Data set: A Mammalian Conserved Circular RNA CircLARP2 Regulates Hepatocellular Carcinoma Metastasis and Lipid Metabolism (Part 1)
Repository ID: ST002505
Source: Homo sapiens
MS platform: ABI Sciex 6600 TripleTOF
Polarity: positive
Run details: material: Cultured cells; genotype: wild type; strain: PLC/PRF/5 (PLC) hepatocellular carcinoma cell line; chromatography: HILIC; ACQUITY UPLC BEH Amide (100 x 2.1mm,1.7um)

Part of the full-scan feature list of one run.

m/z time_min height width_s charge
833.794 18.10 7.2e6 5 -
859.809 18.10 5.7e6 5 -
923.839 18.10 4.6e6 7 1
667.600 18.10 4.1e6 5 1
949.854 18.10 2.8e6 4 1
629.584 18.10 2.6e6 6 1
523.507 18.10 2.4e6 4 -
964.920 18.10 2.4e6 5 1
824.766 18.10 1.6e6 16 -
297.242 18.10 1.6e6 14 -
1010.908 18.12 1.5e7 8 1
885.786 18.12 1.3e7 4 1
549.523 18.12 4.7e6 5 1
829.760 18.12 4.7e6 5 1
632.632 18.12 3.6e6 6 -
919.806 18.12 2.8e6 11 -
807.778 18.12 2.6e6 5 -
604.509 18.12 1.7e6 4 -
824.805 18.13 1.3e7 8 1
1380.249 18.13 1.2e7 5 1
728.638 18.13 8.9e6 6 -
697.591 18.13 5.2e6 5 1
679.637 18.13 2.7e6 4 -
1073.996 18.13 2.5e6 4 1
928.868 18.13 2.2e6 15 -
1406.265 18.13 2.1e6 4 1
547.471 18.13 1.8e6 7 -
1047.981 18.14 2.4e7 4 1
1401.310 18.14 9.1e6 5 1
970.856 18.14 8.1e6 6 1
563.502 18.14 4.8e6 7 -
269.210 18.14 2.5e6 16 -
235.241 18.14 1.9e6 6 -
722.679 18.15 1.8e7 4 1
914.852 18.15 1.8e7 12 1
243.210 18.15 1.6e7 5 1
257.226 18.15 1.5e7 5 1
215.179 18.15 1.2e7 5 1
287.273 18.15 1.1e7 5 1
229.194 18.15 7.6e6 5 -
201.163 18.15 6.9e6 5 1
247.241 18.15 6.7e6 4 -
203.179 18.15 6.2e6 6 1
219.210 18.15 5.8e6 4 -
245.226 18.15 3.4e6 5 -
1358.265 18.15 3.1e6 4 1
255.210 18.15 2.2e6 5 -
221.226 18.15 2.1e6 4 -
271.241 18.15 2.0e6 3 -
207.210 18.15 1.8e6 4 -
727.634 18.16 1.3e7 6 -
259.241 18.16 1.1e7 5 1
671.575 18.16 1.1e7 5 1
1354.234 18.16 8.1e6 4 1
273.257 18.16 7.9e6 5 1
1062.939 18.16 7.0e6 7 1
268.299 18.16 6.4e6 5 1
217.195 18.16 5.1e6 5 -
313.288 18.16 4.8e6 4 -
760.583 18.16 4.7e6 90 -
261.257 18.16 3.7e6 5 -
1333.254 18.16 3.3e6 3 1
1088.956 18.16 3.2e6 5 1
299.273 18.16 2.9e6 5 -
285.257 18.16 2.9e6 5 -
205.195 18.16 2.5e6 4 -
748.695 18.17 1.9e7 4 1
867.775 18.17 1.6e7 4 -
1323.263 18.17 1.4e7 4 1
657.580 18.17 1.4e7 9 1
893.792 18.17 1.2e7 6 1
670.648 18.17 7.5e6 4 1
996.873 18.17 4.4e6 7 1
1022.889 18.17 3.0e6 9 1
737.694 18.17 2.6e6 7 1
723.606 18.17 2.3e6 4 1
717.593 18.17 2.2e6 5 -
1021.965 18.17 1.9e6 2 -
1427.324 18.17 1.8e6 3 1
753.650 18.18 1.7e7 4 1
673.612 18.18 1.4e7 4 1
1000.921 18.18 1.3e7 6 1
647.597 18.18 1.2e7 6 1
977.849 18.18 9.0e6 4 1
894.845 18.18 8.7e6 5 -
1036.924 18.18 8.1e6 8 1
589.518 18.18 3.8e6 10 -
683.595 18.18 1.8e6 5 -
1306.236 18.18 1.7e6 3 -
731.668 18.18 1.6e6 5 -
699.627 18.18 1.6e6 5 -
998.910 18.19 1.4e7 6 1
774.710 18.19 1.2e7 4 1
951.832 18.19 1.2e7 4 1
779.665 18.19 7.7e6 4 1
1328.217 18.19 6.5e6 3 1
925.817 18.19 5.9e6 4 1
621.582 18.19 4.4e6 5 1
645.580 18.19 4.2e6 7 1
733.611 18.19 3.6e6 5 1
1008.892 18.19 1.8e6 5 -
655.565 18.19 1.8e6 5 -
805.681 18.20 6.2e6 5 1
620.568 18.20 3.2e6 8 -
900.845 18.20 3.2e6 5 -
1026.937 18.20 2.3e6 6 -
967.805 18.20 1.7e6 4 -
383.366 18.21 5.4e6 8 -
990.886 18.21 3.8e6 5 1
873.825 18.22 2.2e7 6 1
619.597 18.22 1.8e7 6 1
800.725 18.22 1.4e7 4 1
885.765 18.22 1.1e7 5 1
948.931 18.22 9.4e6 4 1
934.916 18.22 8.9e6 2 1
643.601 18.22 8.1e6 5 1
921.821 18.22 7.9e6 6 1
943.884 18.22 4.9e6 15 -
911.780 18.22 4.0e6 4 1
1711.637 18.22 3.9e6 4 1
274.273 18.22 3.9e6 197 -
645.615 18.22 2.9e6 7 -
1742.611 18.22 2.3e6 4 1
675.627 18.22 1.7e6 5 -
821.794 18.23 1.5e7 5 1
944.899 18.23 9.1e6 6 1
663.452 18.23 5.2e6 199 -
899.842 18.23 4.7e6 6 -
1685.624 18.23 4.3e6 3 1
1716.594 18.23 4.2e6 4 1
859.749 18.23 3.2e6 5 1
874.782 18.23 3.1e6 24 -
1690.578 18.23 2.4e6 3 -
1024.923 18.23 2.1e6 5 -
852.794 18.23 1.9e6 11 -
707.596 18.23 1.8e6 5 -
831.697 18.24 5.9e6 6 1
695.575 18.24 3.5e6 4 1
922.913 18.24 3.4e6 5 1
908.900 18.24 2.9e6 4 1
826.742 18.26 2.4e7 5 1
621.558 18.26 1.5e7 6 1
595.544 18.26 5.4e6 4 1
925.799 18.26 2.5e6 4 -
809.715 18.26 1.9e6 4 -
894.827 18.27 3.1e6 4 -
899.781 18.27 2.1e6 6 1
713.643 18.28 1.0e7 6 1
715.660 18.28 8.3e6 5 1
1017.884 18.28 6.6e6 8 1
647.573 18.28 5.2e6 6 1
659.596 18.29 1.7e7 10 1
1040.955 18.29 9.5e6 7 1
981.823 18.29 9.4e6 6 1
1007.839 18.29 8.4e6 5 1
1071.002 18.29 6.1e6 7 1
1056.986 18.29 4.2e6 7 1
969.886 18.29 3.9e6 4 1
673.588 18.29 3.5e6 7 1
1033.843 18.29 1.9e6 4 -
575.502 18.31 1.7e7 7 1
549.487 18.31 1.5e7 6 -
1044.986 18.31 9.3e6 5 1
631.600 18.31 5.2e6 7 1
904.871 18.31 9.0e6 6 1
906.886 18.31 8.2e6 5 1
955.807 18.31 6.1e6 5 1
1030.969 18.31 5.6e6 9 1
1025.907 18.31 5.1e6 5 -
1018.968 18.31 4.9e6 5 1
1024.904 18.31 4.6e6 7 -
577.554 18.31 4.0e6 6 -
995.916 18.31 2.6e6 9 -
930.887 18.31 2.6e6 7 1
932.901 18.31 2.4e6 6 1
1005.955 18.31 2.2e6 6 -
605.585 18.33 2.6e7 7 1
633.580 18.33 2.1e7 11 -
878.852 18.33 2.0e7 6 1
579.570 18.33 1.9e7 7 1
607.565 18.33 1.4e7 7 1
852.836 18.33 5.9e6 7 1
523.471 18.33 3.6e6 6 1
725.622 18.33 2.6e6 6 1
861.825 18.33 2.5e6 7 -
994.916 18.33 2.3e6 14 -
909.823 18.33 2.2e6 4 1
1051.924 18.33 1.9e6 5 -
883.807 18.34 8.3e6 6 1
913.817 18.34 7.9e6 5 1
1038.940 18.34 6.1e6 10 1
664.630 18.34 4.6e6 6 1
591.534 18.34 4.4e6 7 1
942.882 18.36 6.3e6 24 -
921.820 18.36 4.9e6 5 1
1064.955 18.36 4.6e6 7 1
1090.972 18.36 3.4e6 6 1
857.791 18.36 3.2e6 6 1
998.889 18.36 3.1e6 5 1
1028.954 18.37 1.1e7 5 1
